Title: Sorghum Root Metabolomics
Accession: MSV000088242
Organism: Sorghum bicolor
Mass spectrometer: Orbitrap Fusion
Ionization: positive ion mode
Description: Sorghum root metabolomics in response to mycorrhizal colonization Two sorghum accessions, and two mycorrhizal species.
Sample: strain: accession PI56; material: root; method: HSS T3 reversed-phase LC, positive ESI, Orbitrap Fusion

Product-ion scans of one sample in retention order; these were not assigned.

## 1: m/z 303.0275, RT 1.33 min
190.9885|34, 200.9732|15, 218.9836|100, 233.0106|36

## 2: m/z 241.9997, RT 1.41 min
134.9985|11, 153.0091|11, 162.9935|28, 190.9885|100, 218.9834|94

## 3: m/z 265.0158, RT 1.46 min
134.9986|8, 153.0092|5, 162.9936|17, 190.9886|72, 200.9732|5, 218.9837|100

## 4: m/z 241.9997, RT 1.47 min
134.9984|11, 153.0090|11, 162.9934|29, 190.9884|100, 218.9833|96

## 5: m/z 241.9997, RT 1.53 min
134.9984|11, 153.0090|12, 162.9934|28, 190.9884|100, 218.9833|95

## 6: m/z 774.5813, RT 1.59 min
196.8678|4, 212.8418|42, 214.8396|10, 354.7732|47, 370.7473|100, 386.7208|21, 438.7360|7, 454.7033|4

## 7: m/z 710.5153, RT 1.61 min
101.0705|4, 104.0208|4, 104.9088|5, 212.8419|100, 214.8397|32, 254.7883|5, 287.2617|5, 370.7498|6

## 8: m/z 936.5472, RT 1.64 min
122.9242|5, 192.9984|17, 208.9499|6, 208.9725|100, 210.9705|22, 212.8423|5, 280.8289|5, 344.9992|10, 363.0097|11, 364.7899|6, 384.9916|8, 400.9651|7

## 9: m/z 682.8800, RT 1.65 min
192.9985|36, 208.9724|100, 210.9707|4, 344.9982|39, 346.9964|5, 363.0076|8, 384.9896|4

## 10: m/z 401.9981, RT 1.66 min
86.9704|5, 208.9725|21, 231.9389|14, 231.9882|100, 247.9130|7

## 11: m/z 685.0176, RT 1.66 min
192.9984|17, 208.9723|100, 210.9707|4, 344.9980|34

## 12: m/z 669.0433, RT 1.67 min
192.9987|70, 208.9726|100, 210.9708|8, 329.0247|23, 344.9986|37, 346.9971|5

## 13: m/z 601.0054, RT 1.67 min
177.0244|5, 192.9984|100, 208.9724|94, 210.9706|17, 344.9987|13, 346.9971|14

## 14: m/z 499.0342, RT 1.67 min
192.9985|100, 208.9724|47, 311.0161|6, 326.9893|4, 329.0251|67, 344.9990|62, 346.9974|5

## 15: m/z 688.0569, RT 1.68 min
177.0248|7, 192.9986|66, 194.0010|5, 194.9971|22, 208.9725|100, 209.9754|4, 210.9708|71, 212.9674|4, 346.9963|7, 347.0371|6

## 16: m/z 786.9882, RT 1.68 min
192.9987|28, 208.9726|100, 210.9708|11, 363.0091|7

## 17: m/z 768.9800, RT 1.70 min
192.9980|16, 208.9723|100, 210.9709|4, 344.9989|31

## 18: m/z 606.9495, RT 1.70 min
192.9984|23, 208.9722|100

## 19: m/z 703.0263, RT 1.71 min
192.9985|50, 208.9725|100

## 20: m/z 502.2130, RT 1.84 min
85.9305|4, 118.0858|100, 129.1017|5, 177.0541|7, 219.0652|11

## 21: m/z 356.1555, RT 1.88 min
86.0960|21, 118.0857|100, 132.1013|13, 222.1893|4

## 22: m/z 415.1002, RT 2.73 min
148.1857|5, 150.0545|100, 152.0562|26, 168.0649|20, 181.0835|4, 200.8139|4, 281.1317|5, 287.6850|5

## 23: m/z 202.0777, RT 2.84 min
86.0960|100, 173.5065|13

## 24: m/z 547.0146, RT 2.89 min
163.0182|7, 173.0026|6, 191.0129|5, 210.8085|4, 216.9922|17, 235.0026|24, 239.0127|16, 257.0234|11, 267.0078|20, 283.0028|30, 285.0225|7, 292.9862|8, 299.0880|5, 301.0136|18, 310.9982|61, 329.0084|40, 336.9775|22, 354.9873|48, 372.9984|100

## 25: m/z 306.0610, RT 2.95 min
144.0809|7, 150.0549|12, 160.0760|10, 162.0915|5, 172.0757|10, 173.0837|4, 174.0914|100, 175.0629|5, 188.0706|12, 190.0862|48, 200.0704|12, 204.0655|4, 216.0655|51, 218.0812|56, 232.0593|5, 234.0762|21, 262.0710|100, 306.0609|14

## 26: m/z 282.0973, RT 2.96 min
136.0613|100, 147.0446|6, 149.0587|6, 173.0593|10, 177.0544|9, 178.0500|6, 201.0545|12, 204.0664|5

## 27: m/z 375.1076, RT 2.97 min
106.0851|4, 114.9087|5, 175.0386|5, 208.0529|7, 211.0760|6, 234.9521|5, 239.0709|7, 240.0777|9, 251.0709|8, 268.0729|25, 269.0804|5, 279.0651|17, 283.0965|62, 285.0765|7, 296.0700|7, 299.0916|100, 301.1080|5, 311.0921|33, 329.1032|23

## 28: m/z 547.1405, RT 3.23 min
184.0595|5, 194.0444|4, 196.0601|9, 240.0499|6, 253.0818|8, 282.0610|22, 299.0872|100

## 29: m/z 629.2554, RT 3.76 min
146.0595|8, 188.0702|100, 205.0964|10

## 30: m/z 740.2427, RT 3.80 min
122.0264|15, 153.0540|32, 195.0646|100, 306.1140|4, 675.4473|4
